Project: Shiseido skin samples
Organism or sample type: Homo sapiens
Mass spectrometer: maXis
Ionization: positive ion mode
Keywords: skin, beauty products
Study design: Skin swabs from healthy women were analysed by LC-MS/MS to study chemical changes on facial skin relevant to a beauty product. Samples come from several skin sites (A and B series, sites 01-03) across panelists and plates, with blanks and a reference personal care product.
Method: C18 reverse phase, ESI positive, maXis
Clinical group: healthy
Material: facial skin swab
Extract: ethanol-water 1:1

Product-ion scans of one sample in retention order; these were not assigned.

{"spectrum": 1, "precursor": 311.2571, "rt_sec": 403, "ions": [[98.0364, 100], [155.1410, 86], [177.9129, 76], [248.2408, 9], [251.1462, 60], [260.9182, 79], [284.8920, 70], [289.1567, 75], [290.0836, 47], [293.2368, 61], [295.1988, 64], [308.9039, 90], [309.1499, 62]]}

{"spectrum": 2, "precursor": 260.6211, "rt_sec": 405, "ions": [[80.9843, 37], [157.9984, 100], [163.0818, 97], [175.9549, 38], [199.1409, 95], [218.1363, 35], [218.1646, 20], [244.2123, 99], [247.0248, 91], [249.0712, 90], [251.1769, 79]]}

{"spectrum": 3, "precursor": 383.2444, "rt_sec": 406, "ions": [[89.0598, 7], [90.0628, 8], [107.0705, 100], [108.0745, 9], [161.0886, 7], [187.0282, 19], [197.0849, 5], [205.0380, 11], [225.2286, 5], [239.1101, 4], [247.0788, 4], [249.1807, 4], [253.0747, 4], [259.0875, 7], [279.1438, 5], [286.2735, 4], [297.2270, 3], [297.2439, 4], [303.2950, 12], [304.2937, 3], [311.1967, 3], [321.2501, 5], [322.2355, 4], [335.0014, 5], [338.3068, 4], [339.2798, 6], [359.2422, 4], [383.2427, 12]]}

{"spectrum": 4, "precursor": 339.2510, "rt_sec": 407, "ions": [[133.0542, 11], [163.0731, 16], [206.9855, 7], [227.1315, 32], [257.2502, 11], [273.1761, 16], [280.1590, 15], [293.2061, 16], [297.1770, 12], [317.3030, 14], [321.2401, 14], [329.1963, 10], [333.1342, 12], [335.8374, 2], [337.1019, 41], [337.2531, 100]]}

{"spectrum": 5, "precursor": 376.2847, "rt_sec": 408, "ions": [[133.0803, 14], [162.1010, 9], [176.1060, 13], [177.1282, 7], [214.1351, 21], [223.0190, 16], [233.0694, 14], [240.1570, 4], [261.1774, 12], [290.2380, 9], [295.2048, 9], [297.2357, 10], [299.2515, 13], [302.2582, 13], [317.1649, 11], [339.1077, 9], [357.1796, 17], [370.2336, 11], [376.2852, 100]]}

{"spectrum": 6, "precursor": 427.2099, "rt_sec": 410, "ions": [[142.9364, 3], [158.0894, 3], [165.0947, 3], [176.1194, 2], [177.1141, 2], [195.0715, 4], [247.0801, 3], [271.1992, 2], [287.1261, 2], [291.1682, 2], [295.2021, 1], [297.2453, 2], [311.2942, 5], [319.2643, 3], [324.3167, 2], [325.2693, 2], [347.2428, 3], [361.2583, 2], [368.8733, 3], [369.2520, 1], [391.0837, 2], [394.2267, 2], [395.2827, 2], [409.2245, 2], [409.3272, 2], [411.3629, 3], [425.2770, 5], [427.2078, 100]]}

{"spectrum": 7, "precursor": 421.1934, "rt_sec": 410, "ions": [[195.1243, 30], [227.0072, 23], [251.1651, 20], [253.1819, 20], [254.1781, 18], [261.0653, 20], [271.1947, 100], [272.1994, 18], [287.1840, 29], [289.2029, 39], [293.1793, 22], [295.2182, 18], [300.1688, 20], [305.1895, 18], [315.1949, 17], [315.2359, 33], [316.3944, 26], [320.8020, 19], [325.2733, 85], [326.2260, 18], [326.2700, 41], [329.2068, 19], [341.2423, 40], [353.0528, 22], [359.2410, 86], [365.2072, 18], [372.8537, 19], [415.1959, 28]]}

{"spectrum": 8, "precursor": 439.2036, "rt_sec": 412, "ions": [[85.0309, 17], [223.0656, 19], [237.1424, 16], [243.2119, 19], [251.1753, 13], [252.1828, 16], [271.1977, 41], [272.2039, 28], [287.1894, 22], [289.2075, 28], [297.2693, 16], [331.0163, 19], [332.2190, 17], [335.0860, 13], [335.2675, 19], [337.3291, 17], [341.2487, 18], [355.6825, 17], [359.2428, 68], [360.2589, 32], [361.3314, 19], [392.1694, 19], [403.3024, 16], [420.8344, 16], [421.1910, 100], [421.3792, 15], [423.3264, 13], [439.2018, 95]]}

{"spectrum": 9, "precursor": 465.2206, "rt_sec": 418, "ions": [[152.0632, 4], [252.1613, 4], [253.1811, 4], [269.1815, 10], [271.1947, 16], [283.1821, 5], [287.1898, 13], [289.2002, 13], [290.2089, 6], [303.2287, 6], [307.2124, 11], [315.2259, 10], [359.2425, 10], [365.2990, 12], [369.2958, 25], [377.2613, 4], [383.2446, 7], [383.3149, 74], [384.3137, 17], [385.2665, 7], [403.2745, 21], [404.2777, 12], [409.1958, 6], [421.3005, 4], [449.2498, 12], [463.2731, 6], [463.2972, 6], [465.2199, 100]]}

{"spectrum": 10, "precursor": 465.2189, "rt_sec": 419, "ions": [[227.0599, 5], [235.0729, 6], [253.1808, 14], [255.2312, 9], [269.0896, 5], [269.1824, 13], [271.1996, 27], [275.8988, 5], [287.1922, 5], [289.2125, 5], [305.0953, 5], [315.2138, 15], [333.2289, 7], [334.2406, 5], [369.2955, 51], [371.3003, 7], [377.2517, 13], [383.2170, 6], [383.3135, 76], [384.3141, 27], [385.2651, 11], [385.3250, 8], [387.2976, 9], [403.2726, 7], [449.2518, 26], [462.7580, 6], [463.2657, 8], [465.2197, 100]]}

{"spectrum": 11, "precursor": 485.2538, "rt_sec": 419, "ions": [[90.0641, 4], [95.0833, 3], [142.9397, 8], [159.1173, 3], [177.1090, 4], [236.0959, 4], [240.1605, 4], [280.9869, 3], [287.1865, 3], [289.2104, 6], [299.1852, 3], [307.2613, 3], [341.6918, 3], [346.2386, 4], [359.2443, 4], [365.3026, 18], [385.2631, 3], [390.6710, 3], [391.3346, 4], [391.3748, 4], [403.2834, 9], [465.2208, 21], [465.3824, 5], [466.2213, 6], [482.3683, 6], [483.2283, 10], [483.3185, 6], [485.2519, 100]]}

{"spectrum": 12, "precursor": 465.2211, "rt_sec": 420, "ions": [[123.1209, 10], [133.1023, 10], [251.1679, 15], [253.1774, 14], [255.2307, 72], [269.1786, 14], [271.1953, 19], [289.2028, 19], [301.0609, 10], [311.1800, 10], [315.2248, 10], [339.3939, 12], [359.2468, 19], [360.2522, 14], [367.2791, 10], [369.2993, 35], [377.2527, 11], [383.3093, 26], [385.2764, 13], [385.3912, 10], [386.2599, 16], [387.2784, 10], [391.1194, 10], [403.2718, 14], [410.3307, 10], [421.2718, 10], [463.3057, 30], [465.2193, 100]]}

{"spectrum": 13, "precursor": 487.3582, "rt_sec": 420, "ions": [[125.0628, 5], [139.1132, 5], [151.0894, 4], [163.0752, 4], [195.1245, 5], [227.0607, 5], [229.1427, 4], [244.0487, 5], [283.1563, 4], [291.2001, 4], [315.2270, 4], [365.2997, 5], [366.3142, 9], [375.1508, 4], [375.2207, 5], [391.3352, 8], [405.3090, 4], [407.2394, 5], [427.3036, 4], [429.2871, 4], [454.3360, 4], [466.2237, 5], [479.4753, 4], [482.6921, 7], [485.1122, 22], [485.2528, 31], [485.3479, 5], [487.3612, 100]]}

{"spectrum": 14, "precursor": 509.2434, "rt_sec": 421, "ions": [[157.0164, 6], [251.0760, 8], [253.1857, 12], [255.2340, 10], [259.9299, 6], [269.1793, 6], [270.1855, 9], [271.1928, 27], [289.2074, 19], [290.2145, 8], [291.2087, 5], [297.2119, 11], [313.2755, 5], [359.2490, 13], [360.2511, 6], [362.2562, 8], [403.2720, 12], [421.2499, 6], [429.2947, 14], [430.2864, 10], [447.2992, 37], [465.2665, 6], [480.9828, 5], [491.3922, 6], [493.3667, 7], [498.9825, 8], [507.3511, 7], [509.2450, 100]]}

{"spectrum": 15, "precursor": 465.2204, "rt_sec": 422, "ions": [[125.0996, 28], [167.0594, 31], [181.0861, 36], [197.0769, 29], [223.0661, 34], [225.0369, 36], [237.0895, 30], [253.1892, 55], [255.2354, 29], [263.2010, 27], [269.1836, 49], [272.2065, 24], [290.2071, 27], [297.0725, 35], [297.1492, 28], [299.2562, 33], [308.9111, 28], [359.2374, 45], [359.8441, 34], [378.2701, 30], [379.1888, 26], [384.3195, 51], [400.8578, 25], [403.2740, 50], [447.2585, 37], [463.3022, 40], [463.3406, 26], [465.2225, 100]]}

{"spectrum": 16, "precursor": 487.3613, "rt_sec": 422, "ions": [[151.0951, 15], [173.1329, 13], [184.0699, 17], [188.1462, 17], [195.1260, 16], [204.1815, 32], [217.1419, 12], [229.1543, 24], [263.8941, 18], [271.1560, 16], [305.8470, 21], [366.0372, 14], [391.3377, 100], [392.3387, 19], [393.3548, 18], [394.3239, 14], [406.2382, 17], [408.3734, 22], [408.4189, 15], [409.3427, 14], [409.3686, 19], [424.3304, 14], [450.3190, 13], [456.2993, 18], [466.2258, 13], [471.3651, 15], [485.1102, 51], [485.3222, 26]]}

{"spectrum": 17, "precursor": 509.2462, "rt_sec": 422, "ions": [[207.0528, 5], [251.0820, 4], [251.1674, 7], [253.1857, 9], [254.1856, 6], [267.1689, 4], [269.1778, 8], [271.1923, 14], [271.3328, 3], [287.1936, 4], [289.2010, 6], [289.2495, 4], [290.2079, 4], [291.7660, 3], [297.2095, 6], [315.2184, 14], [341.2364, 5], [351.2412, 3], [359.2455, 5], [385.2628, 5], [395.4814, 4], [403.2730, 10], [404.2782, 5], [429.2891, 11], [447.3024, 12], [448.2926, 3], [507.4943, 8], [509.2451, 100]]}

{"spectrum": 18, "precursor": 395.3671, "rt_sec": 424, "ions": [[85.1003, 4], [133.1009, 5], [149.0250, 100], [166.1216, 2], [167.0340, 5], [199.1489, 3], [201.1591, 4], [208.0806, 3], [213.1623, 3], [218.9804, 3], [223.0389, 3], [223.0578, 2], [224.0690, 11], [233.1212, 6], [240.1021, 54], [250.0909, 6], [252.0647, 15], [252.1361, 3], [266.0805, 27], [267.0877, 12], [268.0971, 25], [275.2676, 3], [296.1284, 25], [301.2899, 4], [314.1359, 5], [354.1780, 3], [369.1926, 11], [395.3678, 12]]}

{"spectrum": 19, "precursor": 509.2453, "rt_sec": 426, "ions": [[194.1241, 5], [217.1017, 4], [248.9366, 4], [253.1867, 6], [261.1913, 4], [271.1955, 9], [272.1976, 5], [287.1887, 7], [289.2054, 15], [297.2486, 4], [307.2149, 5], [315.2229, 14], [333.2303, 5], [341.2455, 5], [351.2445, 4], [359.2471, 6], [360.2533, 4], [377.2809, 4], [385.2614, 4], [403.2767, 7], [404.2703, 5], [418.4967, 4], [427.3370, 9], [429.2904, 12], [430.3012, 5], [447.2992, 20], [498.4932, 4], [509.2435, 100]]}

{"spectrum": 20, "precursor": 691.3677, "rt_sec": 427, "ions": [[169.1186, 1], [197.1296, 1], [216.1408, 2], [229.0761, 2], [281.2546, 2], [293.2096, 2], [323.2672, 2], [327.2273, 1], [365.2670, 1], [367.2287, 2], [380.2985, 2], [399.2439, 1], [423.3248, 1], [495.3466, 1], [507.3900, 2], [527.2830, 1], [553.2714, 3], [561.3005, 3], [571.2971, 2], [571.4196, 7], [572.4182, 5], [573.4331, 4], [591.4427, 2], [611.4583, 2], [612.4180, 1], [687.4384, 1], [688.4359, 2], [691.3699, 100]]}

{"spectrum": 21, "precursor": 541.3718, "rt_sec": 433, "ions": [[89.0632, 1], [90.0639, 1], [125.1056, 1], [127.1091, 1], [133.0877, 9], [177.1100, 5], [198.1328, 1], [201.0870, 1], [207.1019, 2], [221.1402, 2], [277.1937, 2], [282.2684, 2], [283.1776, 1], [287.1446, 2], [289.2184, 1], [299.1922, 2], [327.2025, 43], [328.2059, 9], [329.2149, 2], [331.8286, 2], [363.2122, 1], [458.3535, 1], [523.4203, 4], [524.2095, 1], [524.4401, 2], [539.3595, 1], [539.3945, 2], [541.3717, 100]]}

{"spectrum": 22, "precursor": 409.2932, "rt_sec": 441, "ions": [[157.0110, 4], [209.0574, 6], [228.9966, 11], [268.1678, 5], [272.0528, 3], [299.1026, 8], [319.1817, 2], [325.1499, 5], [370.1237, 4], [389.8818, 8], [390.1905, 3], [391.3363, 34], [392.3463, 6], [393.2530, 4], [409.2891, 100]]}

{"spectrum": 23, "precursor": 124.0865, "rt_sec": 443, "ions": [[83.0625, 11], [124.0867, 100]]}

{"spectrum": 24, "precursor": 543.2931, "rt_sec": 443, "ions": [[163.1097, 4], [175.1449, 5], [199.0917, 3], [208.1804, 3], [235.1328, 4], [243.1432, 4], [261.0897, 3], [298.2883, 4], [327.2297, 3], [340.2282, 3], [362.7107, 5], [423.3484, 23], [423.7369, 4], [424.3559, 8], [463.3328, 4], [482.3600, 7], [484.3716, 3], [485.5191, 4], [497.3358, 3], [502.1159, 4], [507.5042, 6], [508.5005, 5], [512.7625, 4], [513.3476, 3], [525.3608, 3], [541.2717, 3], [541.3383, 7], [543.2916, 100]]}

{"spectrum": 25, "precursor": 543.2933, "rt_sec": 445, "ions": [[142.9390, 3], [173.0235, 3], [186.0203, 3], [221.1332, 4], [260.0942, 3], [287.1427, 3], [311.1458, 4], [313.0856, 4], [334.2020, 5], [336.2236, 4], [365.2964, 3], [368.1982, 5], [372.2127, 4], [381.2885, 4], [410.8112, 3], [419.2461, 3], [423.3435, 40], [424.3532, 8], [425.3478, 2], [485.2427, 2], [488.1024, 3], [498.8103, 3], [515.2705, 2], [525.3810, 2], [540.2729, 4], [540.3292, 3], [541.3614, 4], [543.2938, 100]]}

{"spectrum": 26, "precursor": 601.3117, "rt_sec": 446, "ions": [[95.0481, 2], [153.0870, 2], [179.0675, 3], [196.1122, 2], [221.1406, 3], [259.0375, 5], [259.0945, 2], [260.0446, 2], [269.2453, 2], [296.9861, 2], [315.0931, 17], [315.1662, 3], [315.1973, 2], [320.3045, 2], [326.2008, 2], [424.2517, 2], [439.3512, 5], [441.3134, 2], [443.1894, 2], [499.2404, 6], [500.2454, 4], [501.2489, 2], [527.2330, 6], [545.2397, 4], [546.2464, 3], [585.4634, 2], [599.4183, 18], [601.3104, 100]]}

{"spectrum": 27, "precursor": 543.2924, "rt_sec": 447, "ions": [[123.0796, 7], [177.1204, 4], [191.1248, 4], [199.1500, 3], [209.1006, 4], [217.0758, 3], [238.1246, 4], [283.1704, 2], [311.2210, 3], [327.1986, 3], [340.9218, 4], [347.1747, 2], [359.2234, 5], [365.3426, 3], [402.6929, 5], [411.2550, 4], [423.3418, 48], [424.3400, 10], [425.3362, 3], [427.1062, 4], [507.5020, 5], [510.2890, 4], [522.3262, 3], [525.2988, 4], [537.1699, 3], [537.9843, 4], [541.3525, 6], [543.2931, 100]]}

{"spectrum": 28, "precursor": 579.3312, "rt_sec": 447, "ions": [[109.0610, 30], [111.0801, 35], [137.1360, 29], [151.0797, 31], [198.9976, 39], [220.0072, 26], [233.1474, 27], [234.9942, 28], [262.9961, 100], [267.1468, 35], [273.2215, 31], [292.0697, 28], [295.2398, 30], [311.2911, 31], [313.2308, 48], [326.2137, 35], [327.2914, 28], [377.2260, 27], [456.9413, 28], [505.2629, 33], [506.3359, 26], [511.3558, 34], [523.2574, 31], [546.2962, 36], [564.0900, 27], [576.3465, 42], [577.4014, 29], [579.3385, 96]]}

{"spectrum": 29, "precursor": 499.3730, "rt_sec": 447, "ions": [[80.9479, 22], [85.1031, 30], [157.0551, 15], [191.1443, 20], [194.1083, 16], [225.1183, 19], [227.2337, 43], [273.1053, 13], [294.9308, 14], [300.2685, 19], [345.2451, 17], [358.1973, 22], [367.2784, 12], [405.3517, 15], [413.9977, 15], [419.3898, 25], [420.3718, 30], [421.3676, 12], [455.2436, 17], [465.3344, 15], [478.5067, 14], [479.3505, 12], [481.3934, 17], [483.1801, 16], [496.3669, 11], [497.2742, 32], [497.3543, 100], [499.3661, 76]]}

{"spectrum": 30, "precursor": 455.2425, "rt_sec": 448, "ions": [[85.0624, 8], [97.0630, 7], [117.0918, 12], [125.1096, 5], [142.9392, 13], [177.1633, 7], [215.1274, 9], [219.0761, 5], [232.1023, 8], [278.9917, 9], [309.1264, 9], [313.2685, 9], [315.2308, 8], [325.1325, 10], [327.3793, 1], [343.7950, 9], [353.3112, 10], [357.2378, 10], [357.8604, 7], [364.8326, 5], [375.2772, 6], [413.1234, 9], [419.3231, 4], [438.2838, 7], [439.2737, 5], [452.0493, 2], [453.3240, 27], [455.2417, 100]]}

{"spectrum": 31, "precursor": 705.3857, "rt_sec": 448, "ions": [[131.0697, 3], [141.0910, 6], [148.9565, 3], [170.0313, 3], [191.1022, 3], [210.1592, 5], [215.1436, 3], [233.1746, 4], [283.1157, 4], [283.1678, 3], [305.1794, 3], [325.1682, 4], [373.2328, 3], [375.8703, 3], [395.8880, 5], [453.2574, 4], [525.3475, 3], [564.3223, 3], [585.4357, 10], [586.4464, 5], [593.0611, 3], [628.7183, 4], [672.4231, 3], [701.4930, 3], [702.4745, 3], [703.4382, 3], [703.4900, 3], [705.3816, 100]]}

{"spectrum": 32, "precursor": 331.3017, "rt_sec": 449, "ions": [[121.0670, 17], [149.0633, 35], [185.1484, 52], [218.9468, 40], [232.2077, 5], [253.0648, 34], [258.0107, 21], [269.1478, 41], [285.1347, 30], [313.2013, 24], [329.1876, 26], [331.3034, 100]]}

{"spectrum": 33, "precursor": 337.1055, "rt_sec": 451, "ions": [[167.0607, 6], [238.2200, 16], [254.8302, 6], [261.2253, 4], [273.2398, 14], [277.0591, 13], [319.2908, 11], [335.2174, 10], [335.2853, 12], [337.1047, 100]]}

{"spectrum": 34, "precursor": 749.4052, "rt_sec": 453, "ions": [[115.0704, 4], [133.0857, 3], [149.0781, 3], [155.1047, 3], [177.1139, 3], [243.1246, 3], [248.8048, 3], [299.1946, 4], [339.6673, 3], [345.2255, 4], [406.3007, 3], [493.3662, 3], [522.7004, 3], [523.3219, 4], [570.1943, 3], [589.2995, 3], [593.3713, 4], [629.4612, 10], [630.4614, 5], [646.4590, 3], [669.4974, 3], [737.9545, 4], [743.4216, 3], [746.3908, 3], [746.9876, 3], [747.1158, 4], [747.4852, 5], [749.4109, 100]]}

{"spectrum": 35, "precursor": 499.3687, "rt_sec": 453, "ions": [[97.0988, 9], [118.9604, 7], [124.1197, 9], [140.0691, 8], [153.0890, 9], [165.0898, 7], [175.1506, 14], [198.1532, 9], [205.1934, 7], [213.1089, 8], [247.0882, 9], [284.0967, 8], [286.2379, 8], [309.1696, 10], [329.3724, 11], [405.3580, 11], [421.3083, 7], [450.3392, 9], [452.0049, 7], [463.3363, 7], [464.3433, 8], [467.2145, 8], [479.3719, 14], [496.3393, 8], [497.2690, 9], [497.3521, 22], [497.3892, 8], [499.3647, 100]]}

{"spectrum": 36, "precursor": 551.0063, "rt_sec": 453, "ions": [[95.0193, 29], [115.9607, 61], [133.9698, 27], [152.1099, 33], [213.1891, 28], [234.1188, 39], [241.8686, 23], [245.1362, 24], [298.1699, 22], [299.9306, 28], [307.1855, 22], [327.1952, 21], [331.2143, 21], [334.9734, 23], [349.3105, 22], [372.2143, 33], [394.2070, 23], [410.3932, 33], [447.2199, 31], [471.3606, 41], [508.9867, 25], [527.9867, 31], [529.9762, 25], [536.9858, 56], [537.9979, 43], [544.3563, 22], [549.3547, 100], [549.4863, 24]]}

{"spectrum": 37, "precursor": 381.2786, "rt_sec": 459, "ions": [[95.0477, 100], [95.0862, 80], [109.1038, 76], [197.1355, 79], [221.1079, 55], [283.2497, 76], [291.2586, 14], [331.3622, 21], [359.1135, 62], [371.2885, 57], [375.6621, 17], [379.2493, 55]]}

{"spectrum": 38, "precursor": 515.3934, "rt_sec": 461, "ions": [[154.0860, 17], [167.0282, 24], [176.0757, 18], [199.0629, 19], [231.1179, 27], [233.1587, 21], [235.1543, 23], [247.1352, 17], [252.0389, 18], [259.1276, 15], [274.8499, 23], [327.2203, 22], [347.2221, 36], [348.2045, 14], [354.2491, 16], [390.2665, 17], [397.2552, 14], [403.2538, 13], [468.3111, 19], [485.3566, 14], [495.3990, 23], [497.2350, 24], [507.8494, 29], [512.3497, 20], [512.4857, 20], [513.3586, 44], [513.4661, 19], [515.3931, 100]]}

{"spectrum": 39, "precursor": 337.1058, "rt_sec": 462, "ions": [[169.0778, 12], [183.1023, 11], [315.8704, 12], [320.2910, 10], [321.3113, 9], [327.9154, 9], [335.2589, 16], [337.1068, 100]]}

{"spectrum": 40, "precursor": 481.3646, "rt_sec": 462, "ions": [[80.9507, 10], [193.0938, 17], [195.1018, 8], [195.1163, 10], [211.1266, 9], [220.8641, 8], [231.2115, 9], [284.2629, 9], [299.2472, 6], [368.1837, 6], [383.3351, 11], [384.3424, 5], [393.2876, 5], [396.2398, 5], [397.3028, 7], [398.3261, 10], [465.3593, 8], [479.2409, 8], [479.3394, 25], [481.3630, 100]]}

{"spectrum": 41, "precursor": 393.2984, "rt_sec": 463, "ions": [[81.0685, 71], [85.1168, 100], [113.0107, 78], [155.0721, 79], [173.1418, 72], [243.1360, 89], [257.9870, 54], [298.1382, 45], [329.1006, 18], [339.1783, 57], [349.2017, 36], [358.2524, 33], [376.3124, 40], [391.2860, 57]]}

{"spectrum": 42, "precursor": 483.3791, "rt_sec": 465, "ions": [[111.1211, 3], [127.0842, 4], [171.1078, 3], [178.9837, 2], [179.0166, 4], [181.0859, 4], [197.1316, 4], [227.1306, 2], [237.0586, 2], [259.1656, 4], [298.1391, 3], [299.9369, 2], [311.2864, 2], [324.2300, 2], [403.9863, 2], [423.3062, 2], [423.3379, 4], [423.9938, 5], [425.3557, 4], [442.3545, 3], [448.0185, 3], [465.4965, 3], [467.1395, 3], [480.3401, 3], [481.2657, 3], [481.3068, 4], [481.3605, 71], [483.3789, 100]]}

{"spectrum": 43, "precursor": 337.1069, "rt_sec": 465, "ions": [[180.9984, 6], [213.1209, 9], [273.8755, 10], [276.8420, 5], [276.8754, 8], [294.0938, 9], [295.1138, 13], [320.1564, 4], [332.1287, 12], [337.1046, 100]]}

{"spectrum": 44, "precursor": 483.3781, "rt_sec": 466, "ions": [[108.0790, 4], [125.0952, 8], [175.1433, 2], [177.1111, 2], [193.1198, 3], [227.1217, 2], [227.1523, 2], [283.0262, 2], [301.2799, 3], [311.3011, 2], [315.2351, 4], [319.1860, 3], [360.8502, 2], [378.2786, 2], [383.3350, 3], [392.1491, 2], [393.3484, 1], [405.3695, 3], [438.8617, 3], [440.1707, 3], [445.2930, 2], [480.1471, 3], [481.2278, 2], [481.2895, 3], [481.3556, 83], [481.4239, 3], [481.8561, 1], [483.3741, 100]]}

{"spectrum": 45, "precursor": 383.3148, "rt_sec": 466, "ions": [[131.0870, 48], [162.1330, 46], [185.0939, 35], [188.0380, 32], [191.1786, 31], [218.0290, 14], [227.1819, 23], [237.0454, 44], [323.2632, 20], [339.3389, 38], [341.2031, 18], [357.2305, 23], [359.1965, 22], [366.1036, 39], [381.2993, 94], [383.3141, 100]]}

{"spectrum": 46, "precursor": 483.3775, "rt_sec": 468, "ions": [[142.9371, 7], [187.1563, 7], [191.0822, 4], [191.1325, 8], [223.0658, 6], [225.0567, 4], [243.0461, 3], [276.9345, 3], [282.3099, 6], [297.1173, 6], [312.8722, 7], [368.3028, 4], [368.9846, 4], [372.2101, 6], [383.3268, 7], [463.3774, 7], [467.3392, 3], [481.2422, 7], [481.3107, 9], [481.3595, 79], [481.6844, 2], [481.8224, 7], [483.3764, 100]]}

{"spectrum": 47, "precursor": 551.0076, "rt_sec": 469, "ions": [[95.0132, 32], [115.9667, 21], [118.0734, 27], [125.1349, 25], [131.0764, 44], [158.9922, 21], [211.0905, 21], [227.2345, 24], [240.9167, 21], [297.2747, 50], [298.2791, 31], [298.9179, 20], [341.2309, 26], [433.8777, 24], [438.8373, 34], [453.0937, 40], [480.9952, 36], [499.1099, 37], [514.0676, 20], [526.4851, 31], [528.1449, 22], [531.3469, 23], [531.4072, 27], [536.9999, 58], [537.9934, 45], [547.3370, 21], [549.2658, 33], [549.3723, 100]]}

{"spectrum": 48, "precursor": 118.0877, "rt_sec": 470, "ions": [[99.0442, 2], [118.0866, 100]]}

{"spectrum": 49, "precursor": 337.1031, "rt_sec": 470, "ions": [[141.1651, 88], [233.9670, 20], [319.2814, 100], [335.2091, 41], [335.2886, 49]]}

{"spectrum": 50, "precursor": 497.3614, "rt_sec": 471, "ions": [[95.0527, 12], [125.0593, 7], [135.0853, 6], [184.1058, 8], [191.1770, 5], [197.2148, 4], [225.0576, 7], [233.1499, 7], [267.1358, 7], [295.2251, 5], [297.2203, 7], [314.9815, 4], [325.2708, 8], [355.2809, 7], [366.9684, 4], [367.1853, 4], [381.2837, 24], [396.2959, 11], [397.3052, 6], [411.2880, 5], [419.3736, 9], [423.2825, 4], [424.2835, 10], [439.3179, 18], [441.5043, 3], [495.3652, 100], [495.4212, 6], [497.3622, 44]]}

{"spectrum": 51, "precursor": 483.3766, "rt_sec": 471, "ions": [[159.1185, 10], [166.0963, 9], [171.1108, 8], [178.0881, 7], [182.9971, 8], [204.9737, 7], [236.1629, 6], [240.2454, 7], [257.0371, 11], [349.2654, 7], [363.1685, 7], [417.3459, 12], [420.3133, 7], [439.7223, 5], [445.8019, 8], [480.3587, 5], [481.3662, 35], [483.3832, 100]]}
